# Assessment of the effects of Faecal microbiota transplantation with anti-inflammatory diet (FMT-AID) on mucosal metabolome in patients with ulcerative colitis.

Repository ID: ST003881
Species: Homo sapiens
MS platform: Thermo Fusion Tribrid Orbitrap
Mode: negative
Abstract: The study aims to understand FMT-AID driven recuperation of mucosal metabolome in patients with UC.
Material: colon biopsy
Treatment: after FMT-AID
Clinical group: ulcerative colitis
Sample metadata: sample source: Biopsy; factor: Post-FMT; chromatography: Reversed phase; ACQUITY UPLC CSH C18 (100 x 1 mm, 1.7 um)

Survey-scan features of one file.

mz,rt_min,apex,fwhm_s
119.5732,11.32,2.1e4,9
578.2194,11.35,6.9e4,11
304.0838,11.35,3.6e4,7
478.4108,11.35,3.5e4,9
608.2522,11.35,2.5e4,11
437.3270,11.35,1.9e4,9
478.1730,11.35,1.7e4,11
614.2692,11.35,1.5e4,7
408.2605,11.35,6.6e3,16
361.2154,11.38,4.4e4,11
322.0943,11.38,4.2e4,9
616.3625,11.38,4.1e4,9
447.2518,11.38,1.6e4,130
534.3568,11.38,1.1e4,14
298.2471,11.38,1.1e4,14
492.3103,11.38,1.1e4,11
788.5238,11.38,8.0e3,27
344.2807,11.41,3.5e4,7
435.2882,11.41,3.2e4,103
431.1897,11.41,1.7e4,11
479.2654,11.41,1.7e4,27
771.5193,11.41,1.4e4,73
773.5342,11.41,1.2e4,12
518.1983,11.41,1.0e4,9
555.4831,11.41,9.7e3,20
291.1603,11.41,8.2e3,16
333.2447,11.41,7.9e3,27
389.2466,11.41,7.1e3,11
434.3044,11.44,1.5e4,9
337.3114,11.44,1.2e4,27
536.2087,11.47,7.4e4,11
873.5745,11.47,4.0e4,9
327.2907,11.47,1.5e4,9
455.2656,11.47,1.4e4,23
321.2437,11.47,1.3e4,7
790.5974,11.47,8.2e3,27
601.3266,11.47,7.9e3,11
436.3013,11.50,6.4e4,7
566.2415,11.50,3.6e4,12
436.2600,11.50,3.5e4,7
436.3832,11.50,3.1e4,11
486.2990,11.50,3.1e4,11
409.2723,11.50,2.1e4,12
109.0705,11.50,2.0e4,9
572.2585,11.50,1.8e4,9
109.0718,11.50,1.1e4,7
445.2727,11.50,8.0e3,27
468.3097,11.53,6.9e4,11
436.2652,11.53,6.2e4,11
400.3433,11.53,2.5e4,11
800.5454,11.53,2.1e4,43
534.2813,11.53,1.2e4,9
210.0982,11.53,8.7e3,14
140.0352,11.53,7.5e3,37
173.5391,11.56,6.2e4,23
700.5296,11.56,3.6e4,80
277.2174,11.56,2.6e4,9
377.2465,11.56,2.1e4,116
774.5463,11.56,2.1e4,28
269.1314,11.56,1.2e4,84
378.2863,11.56,1.2e4,59
699.5167,11.56,1.0e4,36
227.1290,11.56,8.5e3,60
525.3029,11.59,1.0e5,135
764.5244,11.59,4.9e4,34
854.5929,11.59,3.0e4,28
751.5489,11.59,2.4e4,39
740.5244,11.59,2.4e4,44
325.1957,11.59,1.6e4,32
311.1793,11.59,1.5e4,32
775.5976,11.59,1.3e4,34
872.5648,11.59,1.2e4,16
850.5613,11.59,1.0e4,41
777.5656,11.59,9.6e3,28
477.2987,11.59,8.8e3,12
239.1290,11.59,8.7e3,36
824.5458,11.59,8.5e3,20
339.2121,11.59,8.3e3,11
812.5455,11.59,7.9e3,16
833.6118,11.59,7.7e3,46
449.2676,11.62,5.1e4,121
418.2447,11.62,4.6e4,128
506.2869,11.62,2.5e4,11
508.3409,11.62,1.1e4,11
530.3255,11.62,9.1e3,9
792.5556,11.62,8.4e3,14
249.1134,11.62,7.9e3,14
242.1762,11.62,7.8e3,16
157.0869,11.62,7.7e3,16
173.9261,11.65,3.5e4,12
550.3519,11.65,1.3e4,7
596.5265,11.65,1.0e4,25
633.4739,11.65,9.1e3,23
443.2477,11.68,8.0e4,11
489.2531,11.68,3.6e4,11
370.2965,11.68,3.5e4,9
776.5434,11.68,2.4e4,32
265.1570,11.68,2.3e4,34
568.4949,11.68,2.2e4,20
112.0515,11.68,1.8e4,254
